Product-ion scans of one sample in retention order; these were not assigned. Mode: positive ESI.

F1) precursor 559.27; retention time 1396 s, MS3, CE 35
186.978 3
440.070 2
470.126 4
488.251 3
506.512 2
513.260 2
523.341 14
531.424 3
541.351 100

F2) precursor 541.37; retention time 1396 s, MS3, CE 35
238.334 3
251.125 3
274.213 2
308.070 7
327.205 3
345.172 3
357.104 11
377.318 6
379.548 3
382.891 6
394.049 2
410.214 3
412.216 5
422.070 2
433.801 2
495.621 3
496.575 3
497.425 4
505.624 9
506.490 3
513.275 26
523.332 100

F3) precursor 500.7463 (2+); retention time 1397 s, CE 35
218.085 7
218.983 5
347.120 5
355.183 17
383.475 17
391.955 100
414.189 4
427.963 24
436.892 5
457.468 10
474.844 4
476.364 13
492.127 47
525.416 23
526.446 6
565.455 4
628.409 4
636.359 21
637.303 6
646.445 14
654.426 44
655.380 9
765.717 5
782.553 47
783.527 51
784.602 11
854.522 47
855.616 14

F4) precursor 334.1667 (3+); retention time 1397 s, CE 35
143.077 8
191.011 12
218.990 10
238.662 5
309.654 5
310.589 5
313.064 6
318.688 44
319.295 36
322.069 5
322.762 48
328.346 7
355.241 5
383.178 22
383.960 6
391.800 100
392.411 52
413.786 5
418.954 6
427.974 38
436.744 12
437.396 8
448.720 8
457.482 69
458.479 7
483.475 5
492.548 58
636.412 4

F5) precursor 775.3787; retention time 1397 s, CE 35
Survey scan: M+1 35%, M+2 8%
345.170 5
470.090 2
490.210 4
495.950 3
512.364 3
513.314 4
523.320 14
531.424 8
541.267 86
559.291 100
561.288 13
611.415 3
656.577 2
757.402 10

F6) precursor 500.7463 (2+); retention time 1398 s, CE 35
357.326 8
392.400 16
393.309 7
418.427 5
427.118 12
428.065 9
432.237 13
435.834 28
436.465 10
441.154 36
441.850 6
450.006 100
458.623 7
484.005 5
492.694 13
493.582 48
524.480 5
542.417 8
655.474 10
656.498 8
782.475 8
783.492 7
784.481 9
785.453 14
786.567 6
818.431 12
819.525 6
855.516 6

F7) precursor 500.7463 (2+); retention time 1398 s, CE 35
191.071 7
218.061 11
355.296 22
391.975 100
392.986 14
427.781 21
428.557 15
436.943 10
450.338 7
457.486 6
474.312 10
478.443 6
492.143 44
492.937 8
525.424 28
526.306 7
565.414 7
636.416 32
637.513 7
646.380 17
654.479 41
655.557 16
782.477 41
783.415 62
784.472 24
854.523 29
855.609 21
856.637 6

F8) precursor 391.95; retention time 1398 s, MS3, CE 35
130.023 6
151.979 6
190.943 2
240.071 3
319.279 15
383.434 100

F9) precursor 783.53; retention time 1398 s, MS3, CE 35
282.012 4
308.346 4
350.872 4
437.436 11
448.016 10
512.339 8
526.370 3
537.616 5
547.654 16
565.297 44
566.498 3
574.527 5
610.213 9
613.617 7
619.452 7
636.811 26
637.517 27
654.639 8
671.198 7
706.640 6
719.657 6
726.517 4
738.196 3
747.484 9
748.534 11
755.449 13
765.550 100
766.354 15

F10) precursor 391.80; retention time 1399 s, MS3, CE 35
129.040 5
130.020 3
146.982 3
218.149 2
223.914 2
318.841 3
327.641 5
348.549 3
355.404 3
374.322 3
378.241 6
383.227 100
383.890 17

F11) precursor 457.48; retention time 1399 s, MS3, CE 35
129.654 4
166.931 3
177.071 6
201.066 14
213.155 8
218.110 15
260.217 37
304.048 2
308.465 5
338.412 9
355.245 76
356.470 18
372.359 14
384.340 10
389.381 54
391.863 54
404.271 19
431.270 9
438.069 3
439.717 23
440.490 12
446.383 6
448.835 100

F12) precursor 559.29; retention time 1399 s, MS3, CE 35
274.122 3
327.076 3
329.481 3
345.119 3
375.046 5
428.180 2
430.350 4
440.370 3
495.428 3
523.447 8
531.276 3
541.235 100

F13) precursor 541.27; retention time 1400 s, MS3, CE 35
186.777 3
268.098 3
309.199 4
327.239 2
338.220 7
344.352 4
352.515 3
355.234 12
357.217 6
401.433 6
428.399 2
439.358 2
452.209 9
458.129 5
470.424 3
495.251 3
513.369 23
523.333 100
524.328 3

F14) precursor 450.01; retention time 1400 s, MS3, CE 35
186.197 2
226.103 3
229.224 2
244.265 4
281.414 4
300.299 2
341.121 3
357.151 3
360.241 2
377.107 4
383.856 12
385.340 7
389.225 9
393.271 7
400.486 2
409.892 2
412.423 5
418.634 4
423.688 4
427.019 9
428.111 3
432.361 38
433.047 6
435.863 18
436.543 5
441.175 100
441.838 14

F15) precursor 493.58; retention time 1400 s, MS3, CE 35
185.882 11
258.075 12
308.143 25
311.422 59
393.125 23
401.036 25
413.464 39
418.283 31
423.329 22
432.378 32
436.422 25
441.295 60
444.608 16
449.728 100
450.356 22
456.100 9
471.609 56
476.404 66
484.508 73

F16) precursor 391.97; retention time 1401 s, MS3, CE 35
128.950 16
147.072 3
172.634 6
222.183 7
239.994 3
310.276 10
355.221 3
374.709 9
378.477 37
383.459 100

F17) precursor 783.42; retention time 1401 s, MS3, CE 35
302.649 7
308.312 4
329.238 5
356.392 7
437.537 14
480.385 12
508.349 18
525.296 17
547.391 7
548.480 18
554.321 5
555.881 9
565.446 16
566.767 15
636.719 38
637.622 53
646.380 11
647.196 16
652.372 5
655.317 11
747.054 10
747.885 24
755.087 5
765.390 100

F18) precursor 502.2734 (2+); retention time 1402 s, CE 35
186.183 7
357.304 4
392.003 5
392.936 5
423.606 3
427.425 8
432.365 13
436.041 39
441.232 42
441.978 5
443.369 6
450.019 100
450.910 4
484.539 4
493.570 57
494.524 6
524.420 4
542.510 8
654.411 4
655.569 5
689.483 4
713.414 4
782.544 6
784.850 4
785.521 11
786.484 6
818.552 17
819.602 5

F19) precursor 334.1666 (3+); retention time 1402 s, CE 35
105.907 2
319.296 10
320.128 7
322.798 9
323.445 9
326.329 4
329.252 56
373.445 3
383.633 4
392.113 18
393.091 12
428.426 4
435.807 3
437.185 4
437.954 3
440.866 4
441.507 3
449.886 100
457.747 7
458.683 7
492.971 5

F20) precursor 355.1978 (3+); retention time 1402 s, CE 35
166.103 9
229.651 5
247.180 3
300.572 4
313.866 8
318.684 4
322.305 8
325.562 3
331.578 5
332.285 3
334.092 58
339.770 4
343.240 6
347.289 4
373.594 3
400.455 4
403.044 7
409.470 100
446.377 10
451.240 16
474.078 6
474.775 3
482.890 66
483.531 49
487.881 4
497.025 16
618.450 4
661.613 3

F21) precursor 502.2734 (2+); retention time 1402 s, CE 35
244.037 3
315.272 4
357.238 4
393.249 3
418.250 5
426.606 3
427.451 6
432.469 19
435.997 31
441.109 36
441.967 7
443.317 4
450.024 100
450.906 10
476.382 3
484.927 5
493.568 48
494.458 4
542.397 5
655.475 4
656.573 6
689.561 6
695.496 5
785.478 14
786.537 5
818.630 12
819.406 4
898.556 4

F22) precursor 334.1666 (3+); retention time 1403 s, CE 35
105.957 2
319.785 7
323.425 8
326.247 4
329.348 64
373.584 2
392.082 4
393.163 8
393.934 3
440.838 4
441.504 5
449.980 100
458.657 6
493.277 2

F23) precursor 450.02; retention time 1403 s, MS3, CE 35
169.100 4
186.138 4
226.118 2
227.744 4
244.234 4
256.603 5
299.419 3
339.116 2
357.582 6
371.846 2
385.355 3
386.083 2
391.868 4
393.285 3
397.743 12
418.672 11
423.830 11
427.176 16
428.194 13
432.304 34
433.164 2
435.990 3
440.892 81
441.669 100

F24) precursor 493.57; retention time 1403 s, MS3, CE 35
186.298 8
297.955 7
317.467 23
340.282 4
347.929 15
360.363 25
367.531 12
370.021 16
373.551 4
384.373 8
390.026 4
399.223 9
402.408 5
409.813 4
427.070 82
428.535 9
432.802 37
435.898 7
441.214 36
442.397 4
444.055 19
449.890 100
450.554 20
459.022 28
462.501 9
467.432 44
471.391 20
485.018 82

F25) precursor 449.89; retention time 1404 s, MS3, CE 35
244.050 2
297.266 4
357.068 4
377.126 2
384.629 5
391.965 3
393.368 4
417.327 2
418.285 8
423.328 5
427.224 18
428.330 3
432.236 26
432.883 14
435.772 15
441.137 100
441.975 4
443.230 3

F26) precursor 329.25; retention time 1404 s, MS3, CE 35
129.005 4
141.024 4
168.981 6
186.096 8
201.211 9
222.317 3
223.245 2
240.094 5
249.342 13
257.746 11
262.719 35
263.866 8
271.771 27
281.830 11
283.695 4
298.536 17
299.307 3
304.849 16
311.413 20
312.098 6
315.250 11
317.450 47
318.125 12
323.411 100
324.070 2

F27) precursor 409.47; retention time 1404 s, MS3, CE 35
129.142 5
154.950 2
156.980 20
197.927 3
201.177 23
216.203 7
218.974 2
288.140 11
331.309 100
331.951 8
343.134 3
347.164 9
348.197 3
354.014 7
355.898 21
364.784 70
373.298 4
373.901 27
374.662 5
391.779 4
400.462 61
401.459 8

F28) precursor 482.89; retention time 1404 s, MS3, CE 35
201.136 9
205.146 6
238.361 3
257.474 2
276.082 4
304.168 9
305.354 5
319.354 5
341.996 3
347.400 7
373.609 3
391.923 2
397.576 3
406.528 6
415.927 4
419.333 5
420.444 2
428.452 2
429.744 13
430.656 2
438.589 29
441.917 7
446.535 2
451.035 100
473.926 21

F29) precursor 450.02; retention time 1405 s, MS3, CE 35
132.125 4
198.724 2
226.113 7
258.426 3
357.364 9
358.330 5
374.199 4
375.131 9
380.055 5
382.894 3
383.885 8
389.353 6
391.796 5
418.505 3
419.402 4
421.466 4
423.224 18
427.006 22
427.958 5
432.231 25
432.911 29
435.889 22
436.502 3
439.314 6
441.243 100
441.897 20
442.550 4
443.190 2

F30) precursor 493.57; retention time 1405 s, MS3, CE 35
185.917 29
315.322 26
319.866 20
337.475 10
343.331 13
357.289 25
362.314 30
375.253 25
415.278 14
421.703 10
423.485 41
427.414 23
432.351 100
435.916 49
436.551 35
443.274 18
444.342 71
450.396 77
454.572 75
456.385 14
463.467 19
465.213 18
466.840 11
467.586 38
471.464 56
475.324 61
476.039 15
485.183 93

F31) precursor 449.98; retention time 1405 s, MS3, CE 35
244.056 5
328.653 3
357.260 5
385.307 3
400.566 3
418.607 10
423.440 4
427.172 15
428.140 4
432.098 30
432.922 15
435.917 19
441.196 100
441.880 22

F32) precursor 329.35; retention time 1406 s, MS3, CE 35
129.064 10
130.078 3
140.896 2
169.107 4
186.075 7
200.738 2
213.994 3
221.993 2
226.196 4
245.135 3
257.722 13
262.988 9
263.648 2
271.929 16
272.693 3
297.247 7
304.501 7
307.895 7
308.575 5
310.345 4
312.042 19
313.146 10
314.218 13
315.210 4
317.639 34
319.890 2
323.330 100
324.013 16

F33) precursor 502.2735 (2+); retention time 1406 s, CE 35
384.355 5
392.685 5
393.615 4
418.939 4
427.293 15
432.460 21
436.065 34
441.379 25
443.374 4
449.991 100
450.904 5
459.086 3
471.172 4
475.830 4
484.766 8
493.543 64
494.410 4
524.538 5
542.445 6
631.023 6
655.905 15
689.652 7
695.727 4
713.618 4
782.576 4
785.630 18
786.612 6
818.540 11

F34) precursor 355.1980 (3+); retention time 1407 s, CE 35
166.079 11
229.854 6
247.072 6
313.877 4
322.413 10
327.902 3
331.661 11
334.095 53
340.066 3
347.136 4
365.302 3
400.517 8
403.228 5
409.497 93
410.429 6
423.734 4
438.384 4
446.235 8
451.027 9
464.911 4
474.263 7
483.013 100
483.915 7
488.025 5
497.096 22
618.471 3
661.571 4
746.535 3

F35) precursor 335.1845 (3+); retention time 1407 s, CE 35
240.217 2
313.895 3
317.487 3
319.752 8
320.534 3
323.280 19
326.070 2
329.396 54
373.429 8
392.045 10
392.812 3
393.412 6
400.814 2
436.060 5
437.169 3
441.097 8
449.888 100
457.782 4
458.997 6
492.837 4
493.595 4
766.563 2

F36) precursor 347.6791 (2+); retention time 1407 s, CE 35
129.087 2
265.522 2
274.246 4
339.365 100
451.290 5
566.407 22
567.384 5

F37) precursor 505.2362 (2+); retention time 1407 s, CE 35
204.079 22
221.958 4
487.522 3
492.576 5
496.389 26
603.407 14
604.689 2
787.914 5
788.561 55
806.427 100

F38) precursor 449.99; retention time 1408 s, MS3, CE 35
186.039 3
226.213 4
244.024 3
258.551 2
281.852 8
283.710 4
343.465 3
380.328 5
383.639 5
385.120 6
385.803 7
389.646 3
393.518 7
397.730 8
418.942 5
423.139 7
426.691 2
427.397 7
432.142 34
432.900 3
435.997 5
441.027 100
441.892 4
443.139 5

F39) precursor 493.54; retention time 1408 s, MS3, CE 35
200.145 5
231.830 15
340.120 13
361.845 18
376.606 4
432.212 33
436.259 43
441.519 82
450.078 19
484.737 100

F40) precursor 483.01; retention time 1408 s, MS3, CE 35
188.103 4
201.143 4
205.092 4
218.816 3
240.083 4
304.232 26
347.370 13
348.685 4
358.385 11
365.748 10
374.363 4
390.907 3
397.600 9
406.540 10
407.328 13
415.976 5
429.754 22
430.501 9
438.521 100
441.709 31
443.313 11
446.310 16
447.551 23
450.930 97
451.620 27
452.839 3
473.942 26
474.953 18

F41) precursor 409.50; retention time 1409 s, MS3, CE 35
129.172 8
157.945 16
199.020 8
201.006 16
203.034 4
216.117 6
219.202 9
297.426 13
331.212 52
331.839 14
347.444 13
348.435 4
351.368 19
354.236 9
356.256 8
357.674 3
364.960 100
373.920 76
374.940 7
378.233 9
391.921 36
400.302 62
400.937 30

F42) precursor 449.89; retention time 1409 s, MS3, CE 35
226.131 3
243.870 4
315.426 6
321.370 2
328.872 3
357.293 8
385.544 5
391.589 8
411.161 2
418.481 4
423.232 10
426.910 3
432.267 41
432.868 11
435.891 25
436.542 3
441.158 100
443.081 2

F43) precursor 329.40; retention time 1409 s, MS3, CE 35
140.021 3
168.995 5
185.961 5
201.304 3
219.866 4
240.164 5
243.938 3
257.764 2
262.959 16
285.114 7
288.321 4
296.206 6
297.146 4
308.419 11
310.209 7
312.063 22
313.035 8
314.112 4
315.350 2
317.584 26
320.207 16
323.386 100

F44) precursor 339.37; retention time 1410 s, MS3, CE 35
119.866 2
227.145 13
256.514 4
257.225 3
265.774 100
304.263 6
309.549 6
310.262 2
316.282 3
321.946 5
322.721 9
330.447 15

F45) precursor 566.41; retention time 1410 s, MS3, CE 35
245.311 2
305.200 5
322.208 14
401.331 4
419.271 11
434.418 5
451.469 100
452.415 17
549.541 5

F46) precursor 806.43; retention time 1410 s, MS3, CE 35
469.130 5
489.408 2
514.484 11
586.404 3
603.423 100
657.317 3
717.506 2
734.448 3
771.890 3
788.456 70

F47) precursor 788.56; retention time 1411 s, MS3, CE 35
297.207 6
354.437 15
443.394 6
462.523 5
480.209 8
489.322 23
497.468 45
523.453 7
586.618 24
603.570 38
657.636 7
664.829 21
665.438 32
674.318 100
682.336 21
699.355 12
725.273 13
726.407 18
743.230 11
753.226 28
753.872 10
770.565 27
771.638 79

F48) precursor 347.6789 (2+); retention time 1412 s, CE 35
129.045 2
265.666 3
274.200 4
339.382 100
451.454 6
566.349 21
567.358 9

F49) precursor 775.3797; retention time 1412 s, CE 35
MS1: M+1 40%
344.982 11
393.787 5
395.198 4
410.269 5
442.031 4
448.476 4
453.262 5
470.245 14
471.027 5
488.406 4
489.176 5
490.487 7
491.268 4
506.408 10
513.249 4
523.159 15
524.414 13
531.358 10
541.313 79
542.298 80
544.364 3
559.306 88
560.357 100
561.244 11
562.310 5
657.529 6
757.356 16
758.324 12

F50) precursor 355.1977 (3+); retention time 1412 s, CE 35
166.035 7
229.915 3
247.077 5
313.780 7
322.415 6
325.837 6
328.361 3
331.578 9
334.080 51
342.616 4
343.576 3
349.549 2
400.442 3
401.198 2
403.293 4
409.476 73
410.475 3
438.450 6
446.277 9
451.060 16
473.954 9
474.958 4
483.027 100
483.971 8
488.223 4
496.810 6
497.442 4
661.624 3

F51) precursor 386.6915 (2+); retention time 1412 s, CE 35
237.155 5
269.040 3
303.306 5
312.341 15
321.314 8
322.230 4
368.885 11
377.922 100
536.372 12
537.543 4
623.407 3
641.598 5

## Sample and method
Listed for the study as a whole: food metagenome, blank sample
MS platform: LTQ-FT (Thermo Fisher Scientific)
Sample: organism: food metagenome; food: Yogurt
Data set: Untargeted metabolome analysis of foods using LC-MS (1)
